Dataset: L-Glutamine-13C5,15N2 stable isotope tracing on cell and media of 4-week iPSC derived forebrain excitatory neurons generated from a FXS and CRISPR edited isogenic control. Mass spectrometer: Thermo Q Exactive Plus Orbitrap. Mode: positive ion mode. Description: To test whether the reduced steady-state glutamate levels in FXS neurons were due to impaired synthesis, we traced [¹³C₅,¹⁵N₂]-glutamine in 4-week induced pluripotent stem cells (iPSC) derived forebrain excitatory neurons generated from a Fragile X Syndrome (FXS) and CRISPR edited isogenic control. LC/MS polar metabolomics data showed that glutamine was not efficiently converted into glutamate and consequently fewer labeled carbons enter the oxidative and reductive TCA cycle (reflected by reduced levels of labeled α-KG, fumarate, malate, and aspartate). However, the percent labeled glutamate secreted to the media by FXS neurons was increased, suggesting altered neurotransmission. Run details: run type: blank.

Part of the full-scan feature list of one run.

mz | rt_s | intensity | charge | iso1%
263.096 | 205 | 6.4e6 | 1 | 13
234.077 | 205 | 1.2e6 | - | -
168.066 | 218 | 3.9e6 | - | -
146.027 | 218 | 2.9e6 | 1 | 6
111.092 | 222 | 1.8e6 | - | -
74.097 | 225 | 5.4e6 | - | -
88.076 | 225 | 4.4e6 | - | -
113.108 | 225 | 3.2e6 | - | -
123.055 | 225 | 2.4e6 | - | -
130.159 | 225 | 2.2e6 | - | -
72.081 | 225 | 1.5e6 | - | -
122.060 | 228 | 1.2e6 | 1 | 8
168.066 | 230 | 7.2e7 | 1 | 9
150.055 | 230 | 6.8e7 | 1 | 9
167.082 | 231 | 1.4e6 | 1 | 6
114.092 | 231 | 1.1e6 | - | -
234.133 | 232 | 2.8e6 | 1 | 11
188.092 | 237 | 1.1e6 | 1 | 11
113.108 | 238 | 3.0e6 | - | -
150.112 | 241 | 1.2e6 | 1 | 7
74.097 | 246 | 5.0e6 | - | -
171.113 | 246 | 2.2e6 | - | -
335.106 | 251 | 6.0e6 | 1 | 17
74.097 | 256 | 5.8e6 | - | -
113.108 | 256 | 3.4e6 | - | -
251.069 | 260 | 1.0e7 | 1 | 8
139.123 | 260 | 1.1e6 | - | -
402.126 | 260 | 1.1e6 | 1 | 18
305.124 | 261 | 3.4e7 | - | -
242.100 | 264 | 2.8e6 | 1 | 10
206.103 | 264 | 1.1e6 | 1 | 12
220.118 | 266 | 6.7e7 | 1 | 9
306.128 | 266 | 5.0e6 | - | -
113.108 | 266 | 3.4e6 | - | -
136.062 | 266 | 2.7e6 | 1 | 6
440.148 | 266 | 1.2e6 | 1 | 22
290.123 | 269 | 2.9e6 | 1 | 15
202.107 | 269 | 2.7e6 | - | -
245.095 | 270 | 1.7e6 | - | -
310.128 | 272 | 2.2e7 | 1 | 16
130.159 | 272 | 2.0e6 | - | -
423.206 | 273 | 3.3e6 | 1 | 21
166.086 | 273 | 1.5e6 | - | -
237.091 | 276 | 1.7e6 | 1 | 8
111.092 | 276 | 1.5e6 | - | -
309.127 | 279 | 8.4e6 | - | -
74.097 | 279 | 5.7e6 | - | -
113.108 | 279 | 3.3e6 | - | -
375.098 | 279 | 3.0e6 | 1 | 19
160.043 | 279 | 2.2e6 | 1 | 8
123.055 | 279 | 1.8e6 | - | -
114.066 | 279 | 1.1e6 | 1 | 7
353.116 | 280 | 6.7e7 | 1 | 17
72.081 | 280 | 1.5e6 | - | -
114.092 | 280 | 1.1e6 | - | -
88.076 | 282 | 4.2e6 | - | -
118.065 | 282 | 1.6e6 | - | -
366.095 | 282 | 1.3e6 | 1 | 18
350.121 | 283 | 1.1e7 | 1 | 18
328.139 | 284 | 9.0e7 | 1 | 17
237.087 | 284 | 1.0e6 | - | -
166.086 | 286 | 2.6e8 | - | -
144.081 | 286 | 7.8e6 | - | -
149.060 | 286 | 2.6e6 | 1 | 11
91.055 | 286 | 1.4e6 | - | -
126.101 | 287 | 1.9e6 | - | -
208.097 | 287 | 1.6e6 | 1 | 16
120.081 | 289 | 2.3e8 | 1 | 0
121.084 | 289 | 2.0e7 | 1 | 4
103.055 | 289 | 1.4e7 | 1 | 7
118.065 | 289 | 6.3e6 | 1 | 10
131.049 | 289 | 2.5e6 | 1 | 15
107.049 | 289 | 1.8e6 | - | -
166.086 | 290 | 2.9e8 | 1 | 10
144.081 | 290 | 6.6e6 | 1 | 14
172.106 | 290 | 3.3e6 | - | -
190.086 | 290 | 2.8e6 | 1 | 10
207.113 | 290 | 2.3e6 | 1 | 14
91.055 | 290 | 1.7e6 | - | -
167.083 | 290 | 1.2e6 | - | -
166.094 | 294 | 1.3e6 | - | -
294.132 | 294 | 1.1e6 | - | -
258.133 | 296 | 4.9e6 | 1 | 13
230.139 | 296 | 4.3e6 | 1 | 13
330.043 | 296 | 2.0e6 | - | -
116.071 | 296 | 1.8e6 | - | -
294.154 | 297 | 3.8e8 | 1 | 13
276.144 | 297 | 1.4e8 | 1 | 13
371.086 | 297 | 4.6e6 | - | -
330.059 | 299 | 3.6e8 | 1 | 10
659.112 | 299 | 1.0e7 | 1 | 26
248.149 | 299 | 3.0e6 | 1 | 17
136.062 | 300 | 3.4e6 | - | -
294.172 | 300 | 2.1e6 | - | -
86.097 | 301 | 2.2e6 | - | -
214.144 | 301 | 1.4e6 | - | -
174.112 | 304 | 3.0e6 | 1 | 11
551.168 | 306 | 1.1e6 | - | -
541.147 | 306 | 1.0e6 | 1 | 22
169.097 | 307 | 1.9e6 | - | -
72.081 | 307 | 1.4e6 | - | -
128.107 | 307 | 1.1e6 | - | -
152.071 | 308 | 1.6e6 | - | -
123.055 | 308 | 1.3e6 | - | -
253.085 | 310 | 2.1e6 | 1 | 11
212.095 | 311 | 1.7e7 | 1 | 7
88.076 | 311 | 4.4e6 | - | -
169.097 | 311 | 1.8e6 | 1 | 12
72.081 | 311 | 1.6e6 | - | -
210.113 | 311 | 1.4e6 | - | -
132.096 | 311 | 1.3e6 | - | -
104.071 | 311 | 1.3e6 | - | -
240.123 | 311 | 1.2e6 | 1 | 17
275.106 | 311 | 1.1e6 | - | -
222.116 | 313 | 7.2e6 | - | -
316.136 | 314 | 6.5e6 | 1 | 14
87.100 | 314 | 5.6e6 | 1 | 5
120.081 | 316 | 4.0e6 | - | -
171.113 | 316 | 3.4e6 | 1 | 10
221.092 | 316 | 2.9e6 | 1 | 14
235.075 | 316 | 2.2e6 | 1 | 11
203.081 | 316 | 1.7e6 | 1 | 12
132.102 | 317 | 3.3e8 | 1 | 7
86.097 | 317 | 1.2e8 | 1 | 0
312.111 | 317 | 1.2e7 | 1 | 13
87.100 | 317 | 6.6e6 | 1 | 4
173.128 | 317 | 4.5e6 | 1 | 9
294.100 | 317 | 4.1e6 | 1 | 14
568.158 | 317 | 3.2e6 | 1 | 20
139.119 | 317 | 1.5e6 | - | -
133.099 | 317 | 1.2e6 | - | -
532.253 | 318 | 2.9e6 | 1 | 25
277.062 | 318 | 2.5e6 | 1 | 11
297.159 | 318 | 1.5e6 | - | -
132.097 | 320 | 2.0e6 | - | -
72.081 | 324 | 1.5e6 | - | -
284.164 | 326 | 1.1e7 | - | -
460.215 | 326 | 1.1e6 | - | -
99.091 | 328 | 2.3e6 | - | -
481.196 | 330 | 1.1e6 | - | -
239.086 | 331 | 5.3e6 | - | -
239.132 | 331 | 5.1e6 | - | -
239.143 | 331 | 3.2e6 | - | -
242.098 | 331 | 1.7e6 | - | -
239.118 | 333 | 1.5e7 | - | -
953.401 | 333 | 1.3e7 | 1 | 50
239.122 | 333 | 6.6e6 | - | -
477.241 | 333 | 4.9e6 | - | -
239.079 | 333 | 3.7e6 | - | -
239.136 | 333 | 3.2e6 | - | -
239.071 | 333 | 2.8e6 | - | -
152.037 | 333 | 2.5e6 | - | -
715.303 | 334 | 5.4e7 | 1 | 28
79.478 | 334 | 2.5e6 | - | -
221.095 | 334 | 2.1e6 | - | -
239.106 | 335 | 2.9e9 | 1 | 8
477.205 | 335 | 8.1e8 | 1 | 19
370.200 | 335 | 2.9e7 | 1 | 15
240.104 | 335 | 1.7e7 | - | -
131.118 | 335 | 5.1e6 | - | -
99.091 | 335 | 2.8e6 | - | -
953.902 | 335 | 2.6e6 | 1 | 38
119.300 | 335 | 1.8e6 | - | -
150.058 | 340 | 2.0e7 | - | -
239.129 | 340 | 2.9e6 | - | -
550.210 | 342 | 1.8e6 | - | -
86.097 | 344 | 5.4e7 | - | -
518.238 | 344 | 2.0e7 | 1 | 24
312.111 | 344 | 1.1e7 | 1 | 11
285.167 | 344 | 1.2e6 | - | -
388.157 | 345 | 6.4e6 | 1 | 14
88.076 | 345 | 2.6e6 | - | -
244.118 | 345 | 1.9e6 | - | -
216.123 | 345 | 1.8e6 | - | -
450.193 | 345 | 1.4e6 | - | -
156.072 | 345 | 1.4e6 | - | -
234.134 | 345 | 1.1e6 | - | -
280.139 | 347 | 9.8e7 | 1 | 12
262.128 | 347 | 5.3e7 | 1 | 11
150.058 | 347 | 5.1e7 | 1 | 6
133.032 | 347 | 1.8e7 | 1 | 5
104.053 | 347 | 5.2e6 | - | -
443.196 | 347 | 4.3e6 | 1 | 25
130.159 | 347 | 3.9e6 | 1 | 10
146.060 | 347 | 1.2e6 | - | -
188.071 | 348 | 2.1e7 | 1 | 12
205.097 | 348 | 1.7e7 | 1 | 11
267.064 | 348 | 2.2e6 | - | -
737.285 | 349 | 3.9e6 | 1 | 33
116.071 | 351 | 2.0e6 | - | -
115.123 | 351 | 1.4e6 | 1 | 10
499.187 | 352 | 6.2e6 | 1 | 18
367.150 | 352 | 5.5e6 | 1 | 20
113.108 | 352 | 3.2e6 | - | -
354.078 | 352 | 1.8e6 | 1 | 12
74.097 | 354 | 6.4e6 | - | -
139.050 | 354 | 5.8e6 | 1 | 6
131.118 | 354 | 3.4e6 | - | -
171.113 | 354 | 2.4e6 | - | -
277.062 | 357 | 4.2e6 | 1 | 9
261.088 | 358 | 1.5e7 | 1 | 9
540.220 | 358 | 3.3e6 | 1 | 21
160.097 | 358 | 1.5e6 | 1 | 8
123.055 | 358 | 1.4e6 | - | -
251.069 | 359 | 1.4e6 | 1 | 8
302.121 | 361 | 9.0e6 | 1 | 13
116.071 | 362 | 2.0e6 | - | -
301.093 | 362 | 1.5e6 | 1 | 13
114.092 | 362 | 1.4e6 | - | -
74.097 | 365 | 5.9e6 | - | -
88.076 | 370 | 4.1e6 | - | -
113.108 | 370 | 3.6e6 | - | -
74.097 | 371 | 6.4e6 | - | -
72.081 | 374 | 7.9e6 | - | -
104.071 | 374 | 1.1e6 | - | -
113.108 | 375 | 3.7e6 | - | -
256.119 | 375 | 1.1e6 | - | -
100.112 | 377 | 1.1e6 | - | -
288.105 | 378 | 1.9e6 | 1 | 6
104.071 | 380 | 1.2e6 | - | -
72.081 | 381 | 1.0e8 | 1 | 0
222.116 | 381 | 7.1e6 | 1 | 10
171.113 | 381 | 3.1e6 | - | -
129.102 | 381 | 1.1e6 | 1 | 10
73.085 | 383 | 5.1e6 | 1 | 3
123.103 | 383 | 1.1e6 | - | -
118.086 | 384 | 2.5e8 | 1 | 6
72.081 | 384 | 1.1e8 | 1 | 0
159.113 | 384 | 3.2e6 | 1 | 9
222.097 | 384 | 2.7e6 | 1 | 11
278.123 | 384 | 2.2e6 | 1 | 12
354.078 | 384 | 1.4e6 | 1 | 10
162.050 | 384 | 1.1e6 | 1 | 10
73.085 | 385 | 5.7e6 | - | -
88.076 | 391 | 4.2e6 | - | -
130.159 | 391 | 1.7e6 | - | -
194.102 | 391 | 1.5e6 | 1 | 9
111.092 | 391 | 1.4e6 | - | -
70.066 | 393 | 6.9e6 | - | -
113.108 | 393 | 4.2e6 | - | -
504.258 | 393 | 1.4e6 | 1 | 24
293.171 | 394 | 5.1e7 | 1 | 13
173.128 | 394 | 1.8e6 | - | -
132.102 | 395 | 4.3e6 | - | -
116.066 | 395 | 1.1e6 | - | -
157.097 | 397 | 1.3e6 | 1 | 9
115.123 | 397 | 1.2e6 | - | -
119.049 | 397 | 1.0e6 | - | -
116.071 | 398 | 1.9e8 | 1 | 6
121.088 | 398 | 8.6e6 | - | -
91.055 | 398 | 1.7e6 | - | -
70.066 | 400 | 9.5e6 | 1 | 7
74.097 | 401 | 7.3e6 | - | -
224.113 | 401 | 7.1e6 | 1 | 10
326.123 | 401 | 6.4e6 | 1 | 17
246.095 | 401 | 4.2e6 | 1 | 12
382.090 | 401 | 2.3e6 | 1 | 17
86.097 | 401 | 2.1e6 | - | -
130.159 | 401 | 1.7e6 | - | -
90.092 | 403 | 1.2e6 | - | -
147.044 | 404 | 5.1e6 | 1 | 11
72.081 | 404 | 5.0e6 | - | -
115.123 | 404 | 1.3e6 | - | -
182.081 | 405 | 9.7e7 | 1 | 10
136.076 | 405 | 2.6e7 | 1 | 9
165.055 | 405 | 2.3e7 | 1 | 10
123.044 | 405 | 9.9e6 | 1 | 8
119.049 | 405 | 5.7e6 | 1 | 8
91.055 | 405 | 3.1e6 | 1 | 8
130.159 | 405 | 1.8e6 | - | -
95.050 | 405 | 1.7e6 | 1 | 11
118.065 | 405 | 1.5e6 | - | -
234.077 | 407 | 5.7e6 | 1 | 7
86.097 | 407 | 2.0e6 | - | -
226.045 | 407 | 1.3e6 | - | -
255.101 | 410 | 5.5e6 | 1 | 8
277.083 | 410 | 5.1e6 | 1 | 8
250.051 | 410 | 2.1e6 | 1 | 9
436.175 | 410 | 1.9e6 | 1 | 18
293.057 | 410 | 1.8e6 | 1 | 10
104.071 | 410 | 1.6e6 | - | -
86.097 | 413 | 1.9e6 | - | -
147.113 | 414 | 3.6e6 | - | -
104.071 | 414 | 3.0e6 | 1 | 7
130.159 | 414 | 1.9e6 | - | -
122.081 | 418 | 3.7e7 | 1 | 5
344.134 | 418 | 3.3e7 | 1 | 16
366.116 | 418 | 1.6e7 | 1 | 16
104.071 | 418 | 3.3e6 | 1 | 6
382.090 | 418 | 2.2e6 | - | -
162.112 | 420 | 2.8e8 | 1 | 9
256.119 | 423 | 5.6e6 | 1 | 4
113.108 | 423 | 4.7e6 | - | -
88.076 | 423 | 4.6e6 | 1 | 5
147.113 | 423 | 3.3e6 | - | -
104.071 | 423 | 3.1e6 | - | -
148.043 | 423 | 2.7e6 | 1 | 5
162.105 | 423 | 2.2e6 | - | -
162.119 | 423 | 1.8e6 | - | -
162.107 | 423 | 1.7e6 | - | -
162.121 | 424 | 1.6e6 | - | -
74.097 | 426 | 7.8e6 | - | -
72.081 | 426 | 3.1e6 | - | -
118.087 | 426 | 3.0e6 | - | -
130.159 | 426 | 1.9e6 | - | -
132.102 | 427 | 4.3e6 | - | -
224.113 | 427 | 4.2e6 | 1 | 10
206.102 | 427 | 2.5e6 | 1 | 8
115.123 | 427 | 1.5e6 | - | -
130.159 | 430 | 1.8e6 | - | -
188.035 | 431 | 7.2e6 | 1 | 6
166.053 | 433 | 3.1e7 | 1 | 5
149.027 | 434 | 3.6e6 | 1 | 6
277.083 | 437 | 2.1e6 | 1 | 8
123.055 | 437 | 1.8e6 | 1 | 9
466.189 | 437 | 1.1e6 | 1 | 15
255.101 | 439 | 6.6e7 | 1 | 8
350.088 | 440 | 5.7e6 | 1 | 11
328.106 | 441 | 5.5e7 | 1 | 12
212.095 | 441 | 2.7e7 | 1 | 7
168.077 | 441 | 6.7e6 | 1 | 8
208.064 | 441 | 1.8e6 | 1 | 7
292.085 | 441 | 1.5e6 | 1 | 13
310.095 | 443 | 1.3e7 | 1 | 12
111.092 | 443 | 2.1e6 | - | -
228.087 | 443 | 1.8e6 | 1 | 16
74.061 | 444 | 1.2e6 | - | -
264.108 | 446 | 4.5e7 | 1 | 11
113.108 | 446 | 4.3e6 | - | -
86.097 | 446 | 2.0e6 | - | -
186.076 | 446 | 1.1e6 | 1 | 11
246.097 | 447 | 6.7e6 | 1 | 9
136.062 | 449 | 1.2e6 | 1 | 7
306.116 | 450 | 1.8e6 | 1 | 19
226.108 | 450 | 1.7e6 | - | -
284.134 | 451 | 5.5e7 | 1 | 11
74.061 | 451 | 1.6e6 | - | -
403.132 | 451 | 1.3e6 | 1 | 14
74.097 | 453 | 7.8e6 | - | -
88.076 | 453 | 4.4e6 | - | -
174.087 | 453 | 2.7e6 | 1 | 7
320.074 | 454 | 7.2e6 | 1 | 11
72.081 | 454 | 3.0e6 | - | -
102.055 | 454 | 1.4e6 | - | -
304.100 | 456 | 9.7e7 | 1 | 12
274.090 | 456 | 1.8e6 | 1 | 9
184.058 | 456 | 1.0e6 | - | -
282.118 | 457 | 2.9e8 | 1 | 11
252.108 | 457 | 5.2e6 | 1 | 11
132.102 | 457 | 4.9e6 | - | -
144.066 | 457 | 3.1e6 | - | -
86.097 | 457 | 2.2e6 | - | -
492.149 | 457 | 2.0e6 | 1 | 20
162.076 | 458 | 1.1e7 | 1 | 6
116.071 | 458 | 3.3e6 | - | -
102.055 | 460 | 1.9e7 | - | -
386.146 | 460 | 2.0e6 | - | -
234.077 | 461 | 8.6e6 | 1 | 9
180.087 | 461 | 4.8e6 | 1 | 8
203.053 | 461 | 4.7e6 | 1 | 7
234.097 | 461 | 4.2e6 | 1 | 9
244.098 | 461 | 3.5e6 | 1 | 11
379.114 | 461 | 1.9e6 | 1 | 16
194.102 | 461 | 1.9e6 | - | -
85.029 | 461 | 1.4e6 | - | -
391.101 | 463 | 8.7e6 | 1 | 13
171.113 | 463 | 3.6e6 | - | -
357.132 | 463 | 3.4e6 | 1 | 15
116.071 | 463 | 3.1e6 | - | -
120.066 | 464 | 1.2e8 | 1 | 4
102.055 | 464 | 2.5e7 | 1 | 5
217.062 | 464 | 2.4e7 | 1 | 6
74.061 | 464 | 2.4e7 | 1 | 4
261.088 | 464 | 1.1e7 | - | -
195.080 | 464 | 1.0e7 | 1 | 8
233.036 | 464 | 3.2e6 | 1 | 9
390.105 | 464 | 2.0e6 | - | -
110.072 | 464 | 1.7e6 | - | -
258.088 | 464 | 1.7e6 | - | -
277.062 | 464 | 1.5e6 | - | -
235.072 | 464 | 1.3e6 | - | -
314.139 | 464 | 1.3e6 | - | -
84.045 | 464 | 1.1e6 | - | -
72.081 | 467 | 2.6e6 | - | -
214.074 | 470 | 1.4e6 | - | -
280.119 | 471 | 2.3e7 | 1 | 6
239.106 | 471 | 2.2e7 | 1 | 8
261.088 | 471 | 2.0e7 | - | -
232.098 | 471 | 3.3e6 | - | -
277.062 | 471 | 2.3e6 | - | -
259.140 | 471 | 1.1e6 | - | -
97.029 | 471 | 1.0e6 | - | -
298.129 | 473 | 5.8e7 | 1 | 7
132.077 | 473 | 4.7e6 | 1 | 4
284.080 | 473 | 2.2e6 | - | -
297.125 | 473 | 1.4e6 | - | -
156.077 | 474 | 2.2e8 | 1 | 7
106.087 | 475 | 4.0e6 | 1 | 8
83.061 | 475 | 3.0e6 | - | -
95.061 | 475 | 2.5e6 | - | -
